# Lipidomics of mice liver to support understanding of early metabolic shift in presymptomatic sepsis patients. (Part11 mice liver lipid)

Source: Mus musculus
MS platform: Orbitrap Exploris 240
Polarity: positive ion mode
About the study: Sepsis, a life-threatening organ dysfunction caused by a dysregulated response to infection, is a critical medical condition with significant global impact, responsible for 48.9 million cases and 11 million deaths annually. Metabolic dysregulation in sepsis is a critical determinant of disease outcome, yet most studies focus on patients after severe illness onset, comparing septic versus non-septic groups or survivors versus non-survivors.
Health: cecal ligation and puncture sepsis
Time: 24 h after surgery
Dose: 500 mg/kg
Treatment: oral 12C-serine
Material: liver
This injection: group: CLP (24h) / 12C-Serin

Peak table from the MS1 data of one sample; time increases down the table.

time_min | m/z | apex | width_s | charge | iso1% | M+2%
4.44 | 445.120 | 3.0e5 | 6 | 1 | 40 | 22
4.44 | 580.228 | 2.4e5 | 5 | 1 | 58 | 40
4.47 | 620.492 | 3.1e5 | 5 | 1 | 37 | -
4.48 | 422.399 | 6.6e5 | 5 | 1 | 28 | -
4.48 | 836.958 | 1.5e5 | 25 | - | - | -
4.49 | 843.600 | 5.9e5 | 5 | 1 | 59 | 19
4.49 | 857.615 | 4.5e5 | 5 | 1 | 59 | 17
4.49 | 806.507 | 1.7e5 | 4 | 1 | 45 | -
4.49 | 842.578 | 1.7e5 | 4 | - | - | -
4.49 | 274.274 | 1.4e5 | 56 | - | - | -
4.54 | 751.619 | 9.9e5 | 5 | 1 | 53 | 15
4.54 | 376.313 | 9.0e5 | 5 | 2 | 48 | -
4.54 | 823.604 | 3.5e5 | 4 | 1 | 48 | 24
4.54 | 640.195 | 3.2e5 | 5 | - | - | -
4.54 | 412.306 | 1.7e5 | 4 | 2 | 49 | -
4.55 | 595.137 | 5.6e5 | 5 | 1 | 58 | 48
4.55 | 641.196 | 2.3e5 | 5 | 1 | 64 | 24
4.57 | 778.539 | 4.5e5 | 6 | 1 | 49 | 12
4.58 | 554.442 | 1.4e6 | 5 | 1 | 36 | -
4.58 | 658.439 | 3.3e5 | 4 | 1 | 46 | -
4.58 | 585.349 | 1.6e5 | 5 | 1 | 48 | -
4.66 | 900.560 | 2.7e5 | 5 | 1 | 48 | -
4.68 | 736.492 | 1.7e5 | 3 | - | - | -
4.70 | 300.145 | 5.3e5 | 176 | - | - | -
4.70 | 814.559 | 2.9e5 | 3 | - | - | -
4.70 | 447.117 | 2.5e5 | 2 | - | - | -
4.71 | 445.120 | 8.1e5 | 5 | - | - | -
4.72 | 817.260 | 6.9e5 | 6 | - | - | -
4.72 | 350.892 | 4.4e5 | 61 | - | - | -
4.72 | 282.905 | 3.6e5 | 115 | - | - | -
4.74 | 355.070 | 9.4e5 | 5 | - | - | -
4.74 | 359.029 | 5.1e5 | 5 | - | - | -
4.74 | 227.452 | 4.4e5 | 5 | - | - | -
4.74 | 836.624 | 4.3e5 | 5 | - | - | -
4.74 | 389.112 | 3.7e5 | 5 | - | - | -
4.75 | 203.086 | 1.3e6 | 5 | - | - | -
4.75 | 803.243 | 1.2e6 | 5 | - | - | -
4.75 | 371.101 | 9.8e5 | 5 | - | - | -
4.75 | 782.186 | 8.0e5 | 5 | - | - | -
4.75 | 778.155 | 7.8e5 | 5 | - | - | -
4.75 | 299.062 | 6.8e5 | 5 | - | - | -
4.75 | 446.121 | 5.2e5 | 6 | - | - | -
4.75 | 519.139 | 4.4e5 | 5 | - | - | -
4.75 | 214.918 | 3.7e5 | 116 | - | - | -
4.75 | 875.653 | 2.9e5 | 6 | - | - | -
4.75 | 220.935 | 2.7e5 | 6 | - | - | -
4.76 | 790.248 | 8.5e5 | 5 | 1 | 72 | 53
4.76 | 783.185 | 7.6e5 | 5 | 1 | 80 | -
4.76 | 227.448 | 4.6e5 | 5 | - | - | -
4.76 | 223.064 | 4.1e5 | 6 | - | - | -
4.77 | 781.187 | 9.5e5 | 5 | - | - | -
4.77 | 288.922 | 3.8e5 | 105 | - | - | -
4.78 | 653.442 | 2.6e5 | 3 | - | - | -
4.79 | 698.498 | 5.0e5 | 5 | - | - | -
4.79 | 836.958 | 2.5e5 | 3 | - | - | -
4.81 | 778.538 | 4.4e5 | 6 | - | - | -
4.81 | 876.561 | 4.2e5 | 5 | - | - | -
4.82 | 798.561 | 1.8e5 | 5 | - | - | -
4.83 | 838.559 | 5.6e5 | 7 | 1 | 53 | 19
4.83 | 554.197 | 2.5e5 | 5 | 1 | 42 | -
4.84 | 751.620 | 7.4e5 | 5 | 1 | 55 | 13
4.84 | 376.313 | 4.4e5 | 5 | 2 | 55 | -
4.90 | 745.154 | 1.9e5 | 5 | 1 | 75 | 55
4.91 | 783.110 | 2.0e5 | 5 | 1 | 65 | 68
4.91 | 804.222 | 1.6e5 | 4 | 1 | 68 | 59
4.92 | 790.211 | 8.6e5 | 5 | 1 | 65 | 54
4.92 | 696.483 | 2.6e5 | 5 | 1 | 49 | 11
4.93 | 338.342 | 1.3e5 | 38 | - | - | -
4.94 | 752.546 | 2.5e5 | 5 | 1 | 63 | -
4.94 | 836.199 | 2.2e5 | 6 | 1 | 60 | 57
4.96 | 645.476 | 3.0e5 | 6 | 2 | 77 | -
4.99 | 519.139 | 1.7e5 | 5 | 1 | 41 | 24
5.01 | 878.569 | 5.2e5 | 5 | 1 | 53 | 17
5.02 | 786.507 | 8.7e5 | 5 | 1 | 51 | 12
5.08 | 675.543 | 2.5e5 | 7 | 1 | 43 | 10
5.08 | 429.373 | 2.5e5 | 5 | 1 | 40 | 15
5.09 | 469.365 | 2.0e5 | 5 | - | - | -
5.09 | 470.369 | 1.4e5 | 21 | 1 | 23 | -
5.10 | 772.549 | 3.5e5 | 6 | 1 | 45 | 19
5.10 | 590.481 | 2.6e5 | 5 | 1 | 32 | -
5.15 | 778.538 | 1.0e6 | 7 | 1 | 49 | -
5.15 | 599.365 | 1.4e5 | 16 | - | - | -
5.16 | 900.559 | 4.2e5 | 6 | 1 | 56 | 21
5.18 | 788.544 | 4.9e5 | 6 | 1 | 43 | -
5.18 | 672.454 | 1.9e5 | 15 | 1 | 44 | 17
5.19 | 650.470 | 1.4e5 | 7 | 1 | 57 | -
5.22 | 736.203 | 1.4e5 | 6 | - | - | -
5.23 | 864.506 | 2.8e5 | 6 | 1 | 53 | -
5.23 | 932.494 | 1.6e5 | 6 | 1 | 50 | -
5.24 | 802.536 | 1.1e6 | 6 | 1 | 46 | -
5.24 | 686.181 | 5.1e5 | 5 | 1 | 68 | 44
5.24 | 669.156 | 1.7e5 | 5 | - | - | -
5.24 | 818.509 | 1.6e5 | 6 | 1 | 52 | -
5.24 | 914.347 | 1.5e5 | 24 | 3 | 102 | -
5.24 | 645.475 | 1.4e5 | 6 | 2 | 97 | -
5.24 | 409.754 | 1.3e5 | 5 | 2 | 43 | -
5.24 | 676.010 | 1.3e5 | 5 | - | - | -
5.24 | 895.000 | 1.3e5 | 36 | - | - | -
5.27 | 804.226 | 5.4e5 | 6 | 1 | 82 | 67
5.27 | 783.110 | 4.2e5 | 5 | 1 | 68 | 69
5.27 | 712.491 | 2.7e5 | 6 | 1 | 47 | -
5.29 | 767.136 | 3.3e5 | 6 | - | - | -
5.29 | 768.136 | 2.7e5 | 5 | - | - | -
5.29 | 769.135 | 2.1e5 | 5 | 1 | 40 | -
5.29 | 634.507 | 1.7e5 | 6 | 1 | 34 | -
5.30 | 701.559 | 5.2e5 | 6 | 1 | 37 | -
5.30 | 791.562 | 2.6e5 | 7 | - | - | -
5.30 | 818.241 | 2.3e5 | 6 | 1 | 80 | 67
5.30 | 748.545 | 1.3e5 | 13 | - | - | -
5.31 | 462.147 | 6.1e5 | 7 | 1 | 40 | 24
5.31 | 445.120 | 3.4e5 | 12 | - | - | -
5.31 | 446.121 | 1.7e5 | 10 | - | - | -
5.32 | 830.494 | 3.9e5 | 7 | 1 | 62 | 29
5.32 | 926.575 | 1.6e5 | 5 | 1 | 58 | -
5.32 | 795.514 | 1.4e5 | 5 | 1 | 52 | -
5.32 | 852.475 | 1.3e5 | 5 | 1 | 40 | -
5.33 | 790.558 | 4.9e5 | 6 | - | - | -
5.33 | 846.460 | 2.4e5 | 7 | 1 | 60 | 22
5.33 | 773.532 | 2.0e5 | 7 | 1 | 41 | -
5.34 | 826.536 | 4.3e5 | 7 | 1 | 48 | 19
5.34 | 426.431 | 1.9e5 | 5 | - | - | -
5.35 | 729.033 | 1.4e5 | 3 | - | - | -
5.38 | 762.507 | 1.2e6 | 7 | 1 | 49 | 15
5.38 | 611.365 | 1.7e5 | 5 | - | - | -
5.38 | 784.489 | 1.4e5 | 6 | 1 | 56 | -
5.39 | 698.274 | 7.7e5 | 5 | 1 | 56 | 45
5.39 | 593.158 | 4.5e5 | 5 | - | - | -
5.39 | 684.454 | 3.9e5 | 5 | 1 | 57 | -
5.39 | 912.197 | 3.3e5 | 5 | 1 | 84 | 73
5.39 | 612.371 | 1.4e5 | 6 | - | - | -
5.39 | 941.229 | 1.4e5 | 5 | 1 | 74 | 47
5.39 | 712.291 | 1.3e5 | 5 | 1 | 67 | 42
5.41 | 594.159 | 2.9e5 | 5 | - | - | -
5.41 | 595.156 | 2.2e5 | 5 | 1 | 36 | -
5.41 | 940.229 | 1.4e5 | 5 | - | - | -
5.42 | 704.522 | 2.6e5 | 12 | 2 | 54 | -
5.43 | 690.269 | 1.4e5 | 22 | - | - | -
5.44 | 716.229 | 1.6e5 | 5 | 1 | 69 | -
5.45 | 427.378 | 1.5e5 | 6 | - | - | -
5.47 | 834.528 | 4.0e5 | 9 | 1 | 51 | -
5.48 | 557.457 | 1.5e5 | 5 | 1 | 41 | -
5.48 | 419.315 | 1.5e5 | 12 | 2 | 49 | -
5.49 | 736.491 | 1.6e5 | 7 | 1 | 53 | -
5.49 | 630.546 | 1.4e5 | 5 | 1 | 43 | -
5.50 | 897.481 | 8.2e5 | 6 | 1 | 53 | 18
5.50 | 903.498 | 3.8e5 | 6 | 1 | 56 | 18
5.50 | 965.467 | 3.4e5 | 6 | 1 | 47 | 17
5.50 | 837.620 | 2.6e5 | 5 | - | - | -
5.51 | 754.538 | 8.9e5 | 7 | 1 | 53 | 14
5.51 | 792.211 | 4.1e5 | 6 | 1 | 50 | 24
5.53 | 762.180 | 7.7e5 | 6 | 1 | 68 | 56
5.53 | 804.225 | 2.6e5 | 5 | 1 | 69 | 57
5.54 | 517.903 | 5.4e5 | 6 | 2 | 72 | -
5.54 | 818.241 | 2.8e5 | 5 | 1 | 75 | 64
5.54 | 767.136 | 1.4e5 | 5 | 1 | 58 | 68
5.54 | 783.110 | 1.3e5 | 5 | 1 | 75 | 75
5.55 | 790.212 | 6.6e5 | 6 | 1 | 77 | -
5.55 | 765.179 | 2.0e5 | 6 | - | - | -
5.59 | 760.492 | 4.0e5 | 5 | 1 | 42 | -
5.60 | 768.554 | 5.6e5 | 9 | 1 | 46 | -
5.61 | 650.470 | 1.6e5 | 9 | 1 | 54 | -
5.64 | 940.229 | 3.0e5 | 5 | 1 | 66 | -
5.65 | 968.261 | 2.3e5 | 6 | 1 | 95 | 73
5.66 | 774.564 | 7.0e5 | 7 | 1 | 47 | 18
5.66 | 912.196 | 4.9e5 | 6 | 1 | 71 | 91
5.66 | 808.577 | 2.4e5 | 6 | - | - | -
5.66 | 612.200 | 2.0e5 | 5 | 1 | 47 | -
5.66 | 915.197 | 2.0e5 | 7 | 1 | 55 | -
5.66 | 933.694 | 2.0e5 | 13 | - | - | -
5.66 | 915.527 | 1.6e5 | 7 | - | - | -
5.67 | 907.531 | 1.2e6 | 7 | 1 | 61 | 18
5.67 | 371.240 | 4.7e5 | 8 | 1 | 24 | -
5.67 | 930.606 | 2.7e5 | 5 | 1 | 52 | -
5.67 | 928.590 | 2.1e5 | 7 | 1 | 87 | -
5.67 | 726.530 | 1.7e5 | 6 | - | - | -
5.67 | 748.546 | 1.6e5 | 7 | - | - | -
5.67 | 434.762 | 1.6e5 | 7 | 2 | 47 | -
5.67 | 920.542 | 1.5e5 | 7 | - | - | -
5.67 | 731.201 | 1.4e5 | 6 | - | - | -
5.67 | 982.508 | 1.4e5 | 10 | - | - | -
5.68 | 625.519 | 1.1e6 | 7 | 1 | 40 | 9
5.68 | 868.525 | 4.4e5 | 5 | 1 | 56 | 28
5.68 | 698.500 | 3.3e5 | 5 | 1 | 54 | -
5.68 | 929.513 | 3.2e5 | 5 | 1 | 47 | 29
5.68 | 754.563 | 2.4e5 | 4 | - | - | -
5.68 | 242.121 | 1.9e5 | 79 | - | - | -
5.68 | 941.467 | 1.7e5 | 7 | 1 | 52 | -
5.68 | 704.778 | 1.6e5 | 5 | - | - | -
5.68 | 614.484 | 1.4e5 | 29 | - | - | -
5.69 | 575.503 | 8.1e5 | 7 | 1 | 45 | -
5.69 | 923.498 | 6.7e5 | 6 | 1 | 53 | 21
5.69 | 991.482 | 2.9e5 | 5 | 1 | 58 | -
5.69 | 719.289 | 1.9e5 | 8 | - | - | -
5.69 | 236.168 | 1.9e5 | 13 | - | - | -
5.69 | 554.176 | 1.9e5 | 11 | - | - | -
5.69 | 800.457 | 1.4e5 | 6 | - | - | -
5.70 | 835.533 | 1.0e6 | 6 | 1 | 52 | 18
5.70 | 857.515 | 5.7e5 | 7 | 1 | 50 | -
5.70 | 802.535 | 5.7e5 | 5 | 1 | 52 | -
5.70 | 812.523 | 5.1e5 | 7 | 1 | 50 | -
5.70 | 873.481 | 3.2e5 | 6 | 1 | 56 | -
5.70 | 203.086 | 3.0e5 | 7 | - | - | -
5.70 | 752.521 | 3.0e5 | 7 | - | - | -
5.70 | 806.496 | 2.6e5 | 7 | 1 | 33 | -
5.70 | 822.460 | 2.1e5 | 9 | - | - | -
5.70 | 818.511 | 2.0e5 | 3 | - | - | -
5.70 | 742.538 | 1.8e5 | 5 | 1 | 41 | -
5.70 | 879.496 | 1.4e5 | 5 | - | - | -
5.71 | 742.245 | 7.7e5 | 6 | 1 | 64 | 44
5.72 | 719.540 | 1.9e5 | 8 | - | - | -
5.72 | 765.392 | 1.4e5 | 9 | - | - | -
5.73 | 836.199 | 3.7e5 | 6 | 1 | 68 | 68
5.73 | 714.215 | 1.9e5 | 5 | - | - | -
5.73 | 715.213 | 1.7e5 | 6 | 1 | 63 | -
5.73 | 864.231 | 1.4e5 | 5 | - | - | -
5.74 | 565.354 | 1.3e5 | 5 | - | - | -
5.74 | 865.231 | 1.3e5 | 7 | 1 | 57 | -
5.81 | 940.229 | 3.1e5 | 7 | 1 | 86 | 70
5.82 | 912.197 | 6.2e5 | 7 | 1 | 75 | 73
5.83 | 689.559 | 7.4e5 | 8 | 1 | 40 | 12
5.83 | 810.528 | 4.3e5 | 10 | 1 | 45 | -
5.83 | 968.260 | 3.1e5 | 7 | 1 | 85 | -
5.87 | 654.247 | 3.0e5 | 5 | 1 | 67 | 40
5.87 | 972.389 | 1.3e5 | 8 | - | - | -
5.88 | 861.549 | 6.7e5 | 7 | 1 | 50 | 18
5.88 | 883.531 | 5.4e5 | 6 | 1 | 40 | -
5.88 | 601.519 | 4.8e5 | 6 | 1 | 48 | -
5.88 | 904.586 | 1.5e5 | 5 | - | - | -
5.88 | 905.510 | 1.4e5 | 7 | 1 | 59 | -
5.90 | 760.513 | 2.6e5 | 7 | 1 | 51 | -
5.90 | 517.903 | 2.0e5 | 7 | 2 | 60 | -
5.90 | 368.389 | 1.8e5 | 5 | - | - | -
5.91 | 899.497 | 3.0e5 | 7 | 1 | 56 | -
5.93 | 225.132 | 1.4e5 | 74 | - | - | -
5.93 | 836.494 | 1.4e5 | 6 | - | - | -
5.93 | 719.288 | 1.3e5 | 4 | - | - | -
5.94 | 762.180 | 8.1e5 | 6 | 1 | 77 | 59
5.94 | 840.507 | 6.5e5 | 7 | 1 | 56 | -
5.94 | 908.493 | 3.7e5 | 7 | 1 | 45 | -
5.94 | 397.754 | 2.8e5 | 7 | 2 | 46 | -
5.94 | 863.511 | 2.2e5 | 5 | - | - | -
5.94 | 976.482 | 2.1e5 | 7 | - | - | -
5.94 | 940.511 | 2.0e5 | 6 | 1 | 55 | -
5.94 | 830.480 | 1.9e5 | 7 | - | - | -
5.94 | 228.105 | 1.8e5 | 76 | - | - | -
5.94 | 776.030 | 1.7e5 | 3 | - | - | -
5.94 | 765.224 | 1.6e5 | 4 | - | - | -
5.94 | 992.740 | 1.6e5 | 5 | - | - | -
5.94 | 750.380 | 1.6e5 | 4 | 3 | 113 | -
5.94 | 476.307 | 1.4e5 | 18 | - | - | -
5.95 | 794.510 | 9.0e5 | 6 | 1 | 45 | 25
5.95 | 790.212 | 4.9e5 | 5 | 1 | 74 | 60
5.95 | 912.515 | 3.2e5 | 7 | - | - | -
5.95 | 876.504 | 2.1e5 | 7 | - | - | -
5.95 | 804.226 | 2.1e5 | 5 | 1 | 71 | 64
5.95 | 814.606 | 2.0e5 | 4 | - | - | -
5.95 | 783.109 | 1.8e5 | 5 | - | - | -
5.95 | 740.878 | 1.6e5 | 7 | - | - | -
5.95 | 521.328 | 1.6e5 | 5 | - | - | -
5.95 | 892.466 | 1.4e5 | 3 | - | - | -
5.95 | 837.499 | 1.4e5 | 5 | - | - | -
5.95 | 600.468 | 1.3e5 | 18 | - | - | -
5.97 | 846.523 | 4.8e5 | 6 | 1 | 42 | -
5.97 | 222.113 | 2.1e5 | 11 | - | - | -
5.97 | 726.197 | 2.0e5 | 4 | - | - | -
5.97 | 970.463 | 1.8e5 | 8 | - | - | -
5.97 | 734.051 | 1.7e5 | 9 | - | - | -
5.97 | 593.157 | 1.6e5 | 6 | - | - | -
5.97 | 540.447 | 1.6e5 | 5 | - | - | -
5.97 | 914.510 | 1.5e5 | 5 | - | - | -
5.98 | 877.508 | 2.0e5 | 5 | - | - | -
5.98 | 774.562 | 1.4e5 | 7 | - | - | -
5.98 | 227.448 | 1.3e5 | 5 | - | - | -
5.99 | 432.280 | 1.6e5 | 40 | - | - | -
5.99 | 898.480 | 1.5e5 | 6 | - | - | -
6.00 | 972.391 | 1.5e5 | 3 | - | - | -
6.01 | 660.490 | 1.5e5 | 11 | - | - | -
6.01 | 514.395 | 1.4e5 | 28 | - | - | -
6.01 | 227.176 | 1.4e5 | 9 | - | - | -
6.03 | 748.059 | 1.6e5 | 5 | - | - | -
6.03 | 972.723 | 1.6e5 | 12 | - | - | -
6.03 | 826.472 | 1.5e5 | 6 | - | - | -
6.04 | 810.503 | 6.1e5 | 7 | 1 | 49 | -
6.04 | 890.521 | 3.2e5 | 8 | 1 | 62 | -
6.04 | 764.521 | 3.0e5 | 5 | - | - | -
6.04 | 496.421 | 1.4e5 | 76 | - | - | -
6.05 | 856.585 | 1.3e6 | 8 | 1 | 57 | 17
6.05 | 595.136 | 3.5e5 | 5 | - | - | -
6.05 | 832.487 | 1.9e5 | 4 | - | - | -
6.05 | 512.416 | 1.6e5 | 78 | - | - | -
6.06 | 802.535 | 1.1e6 | 7 | 1 | 49 | -
6.06 | 844.525 | 7.0e5 | 5 | 1 | 56 | -
6.06 | 685.187 | 4.1e5 | 5 | - | - | -
6.06 | 686.186 | 3.8e5 | 8 | - | - | -
6.06 | 894.457 | 2.5e5 | 4 | - | - | -
6.06 | 896.538 | 2.5e5 | 5 | - | - | -
6.06 | 962.530 | 2.3e5 | 3 | - | - | -
6.06 | 818.514 | 2.2e5 | 5 | - | - | -
6.06 | 723.143 | 2.2e5 | 3 | - | - | -
6.06 | 864.515 | 2.0e5 | 12 | - | - | -
6.06 | 664.486 | 1.4e5 | 3 | - | - | -
6.07 | 687.185 | 3.6e5 | 5 | - | - | -
6.07 | 730.245 | 2.8e5 | 7 | - | - | -
6.07 | 731.246 | 2.7e5 | 3 | - | - | -
6.08 | 702.214 | 9.5e5 | 7 | 1 | 54 | 50
6.08 | 558.421 | 2.5e5 | 4 | - | - | -
6.10 | 543.340 | 1.9e5 | 14 | - | - | -
6.10 | 440.358 | 1.6e5 | 4 | - | - | -
6.11 | 819.572 | 8.4e5 | 8 | - | - | -
6.11 | 760.224 | 4.4e5 | 8 | - | - | -
6.11 | 245.100 | 2.1e5 | 11 | - | - | -
6.11 | 396.332 | 1.9e5 | 3 | - | - | -
6.11 | 283.175 | 1.9e5 | 12 | - | - | -
6.11 | 202.072 | 1.4e5 | 9 | - | - | -
6.12 | 355.070 | 4.8e5 | 7 | - | - | -
6.12 | 268.978 | 3.5e5 | 5 | - | - | -
6.12 | 760.490 | 3.4e5 | 6 | - | - | -
6.12 | 297.083 | 2.1e5 | 11 | - | - | -
6.12 | 851.633 | 2.1e5 | 6 | - | - | -
6.12 | 554.176 | 1.8e5 | 14 | - | - | -
6.13 | 877.261 | 1.1e6 | 7 | - | - | -
6.13 | 851.359 | 8.6e5 | 6 | - | - | -
6.13 | 878.575 | 8.3e5 | 5 | 1 | 50 | -
6.13 | 891.277 | 8.3e5 | 7 | - | - | -
6.13 | 864.266 | 6.4e5 | 6 | 1 | 69 | 65
6.13 | 857.202 | 3.4e5 | 5 | - | - | -
6.13 | 438.379 | 3.1e5 | 10 | - | - | -
6.13 | 227.452 | 3.0e5 | 5 | - | - | -
6.13 | 212.565 | 2.8e5 | 5 | - | - | -
6.13 | 368.425 | 1.9e5 | 16 | - | - | -
6.14 | 871.180 | 1.5e6 | 6 | 1 | 82 | 61
6.14 | 851.145 | 8.9e5 | 7 | 1 | 79 | -
6.14 | 851.166 | 8.5e5 | 5 | - | - | -
6.14 | 203.086 | 8.1e5 | 8 | - | - | -
6.14 | 299.062 | 5.9e5 | 5 | - | - | -
6.14 | 359.029 | 3.6e5 | 5 | - | - | -
6.14 | 757.602 | 3.0e5 | 3 | - | - | -
6.14 | 819.210 | 3.0e5 | 6 | - | - | -
6.14 | 285.009 | 2.9e5 | 5 | - | - | -
6.14 | 232.928 | 2.8e5 | 7 | - | - | -
6.14 | 227.448 | 2.8e5 | 8 | - | - | -
6.14 | 212.816 | 2.5e5 | 5 | - | - | -
6.14 | 213.065 | 1.5e5 | 5 | - | - | -
6.15 | 857.248 | 1.1e6 | 6 | 1 | 26 | -
6.15 | 815.213 | 9.6e5 | 7 | 1 | 79 | 94
6.15 | 764.544 | 4.1e5 | 6 | 1 | 44 | -
6.15 | 445.120 | 2.3e5 | 19 | - | - | -
6.15 | 274.274 | 2.0e5 | 89 | - | - | -
6.17 | 762.507 | 1.2e6 | 7 | 1 | 44 | -
6.17 | 912.198 | 1.5e5 | 3 | - | - | -
6.17 | 820.575 | 1.3e5 | 4 | - | - | -
6.18 | 426.343 | 1.8e5 | 8 | - | - | -
6.18 | 716.438 | 1.6e5 | 5 | - | - | -
6.18 | 558.421 | 1.4e5 | 8 | - | - | -
6.19 | 748.558 | 2.0e5 | 16 | - | - | -
6.20 | 718.539 | 2.5e5 | 7 | - | - | -
6.20 | 794.579 | 1.5e5 | 4 | - | - | -
6.22 | 764.515 | 1.7e5 | 5 | - | - | -
6.23 | 220.934 | 1.7e5 | 5 | - | - | -
6.23 | 226.891 | 1.5e5 | 5 | - | - | -
6.24 | 626.216 | 1.2e6 | 7 | 1 | 61 | 39
6.25 | 582.473 | 6.5e5 | 7 | 1 | 37 | -
6.25 | 752.884 | 1.4e5 | 6 | - | - | -
6.25 | 654.246 | 1.4e5 | 4 | - | - | -
6.26 | 751.583 | 7.2e5 | 6 | 1 | 48 | -
6.26 | 790.563 | 2.2e5 | 4 | - | - | -
6.26 | 704.513 | 1.8e5 | 3 | - | - | -
6.26 | 519.139 | 1.6e5 | 7 | - | - | -
6.27 | 744.261 | 8.8e5 | 5 | 1 | 68 | 48
6.27 | 723.144 | 8.7e5 | 5 | 1 | 65 | 58
6.27 | 376.295 | 2.5e5 | 5 | 2 | 70 | -
6.27 | 709.167 | 2.2e5 | 5 | - | - | -
6.27 | 258.098 | 1.8e5 | 8 | - | - | -
6.27 | 646.474 | 1.7e5 | 5 | - | - | -
6.28 | 778.536 | 9.8e5 | 7 | 1 | 47 | -
6.28 | 595.137 | 9.5e5 | 6 | 1 | 59 | 55
6.28 | 707.168 | 3.5e5 | 8 | - | - | -
6.28 | 763.070 | 2.3e5 | 3 | - | - | -
6.28 | 874.549 | 2.2e5 | 9 | - | - | -
6.28 | 556.442 | 2.1e5 | 7 | - | - | -
6.28 | 440.358 | 2.0e5 | 14 | - | - | -
6.29 | 685.186 | 1.0e6 | 7 | 1 | 71 | 61
6.29 | 867.524 | 5.6e5 | 7 | 1 | 40 | 38
6.29 | 862.509 | 4.5e5 | 5 | - | - | -
6.29 | 902.520 | 3.5e5 | 7 | - | - | -
6.29 | 889.527 | 3.4e5 | 6 | 1 | 52 | -
6.29 | 708.170 | 2.8e5 | 5 | - | - | -
6.29 | 856.491 | 2.7e5 | 8 | - | - | -
6.29 | 810.529 | 2.7e5 | 10 | - | - | -
6.29 | 740.547 | 2.6e5 | 5 | - | - | -
6.29 | 470.369 | 2.0e5 | 10 | - | - | -
6.29 | 476.307 | 1.7e5 | 7 | - | - | -
6.29 | 613.521 | 1.4e5 | 8 | - | - | -
6.30 | 890.576 | 9.3e5 | 7 | 1 | 62 | -
6.30 | 203.086 | 7.3e5 | 8 | - | - | -
6.30 | 805.051 | 7.0e5 | 3 | - | - | -
6.30 | 934.511 | 5.2e5 | 7 | - | - | -
6.30 | 840.623 | 4.9e5 | 6 | 1 | 71 | -
6.30 | 864.517 | 3.5e5 | 7 | 1 | 43 | -
6.30 | 895.534 | 2.7e5 | 4 | - | - | -
